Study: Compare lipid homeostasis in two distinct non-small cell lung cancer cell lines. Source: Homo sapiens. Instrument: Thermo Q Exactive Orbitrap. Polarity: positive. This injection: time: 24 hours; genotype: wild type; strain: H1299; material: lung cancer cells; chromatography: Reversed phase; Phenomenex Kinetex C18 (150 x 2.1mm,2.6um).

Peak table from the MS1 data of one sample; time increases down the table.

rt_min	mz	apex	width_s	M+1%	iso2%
19.58	883.7725	2.1e6	26	59	19
19.58	877.8774	1.7e6	15	-	-
19.58	883.8961	1.5e6	15	-	-
19.58	875.8708	1.3e6	15	-	-
19.58	876.8740	1.3e6	15	-	-
19.58	891.9230	1.1e6	15	90	105
19.58	895.9366	1.1e6	15	63	71
19.58	885.9028	9.7e5	15	68	86
19.58	889.9164	9.4e5	16	-	-
19.58	868.8471	9.2e5	15	-	-
19.58	954.8494	7.1e5	22	-	-
19.58	870.8539	6.6e5	15	-	-
19.58	862.8269	5.8e5	15	-	-
19.58	808.7394	4.2e5	20	56	21
19.58	899.9496	4.1e5	15	38	33
19.58	577.5189	2.5e5	19	41	-
19.59	890.9197	8.9e5	15	-	-
19.59	874.8673	8.5e5	15	-	-
19.60	872.8604	5.6e5	16	-	-
19.60	861.8238	5.0e5	15	-	-
19.61	865.8369	1.4e6	15	71	103
19.61	869.8504	1.2e6	15	-	-
19.61	884.8995	8.8e5	15	-	-
19.61	955.8529	4.8e5	20	36	-
19.61	533.5291	2.4e5	9	40	-
19.63	853.7966	1.5e6	15	42	-
19.63	863.8302	9.6e5	15	-	-
19.63	860.8205	3.4e5	15	-	-
19.64	873.8638	8.2e5	15	-	-
19.64	871.8570	7.3e5	14	-	-
19.65	896.7699	2.4e5	37	74	-
19.66	852.7936	2.1e6	15	-	-
19.66	855.7418	1.0e6	16	62	21
19.66	864.8335	8.8e5	15	-	-
19.66	899.7465	3.0e5	26	65	24
19.66	856.8058	2.6e5	15	-	-
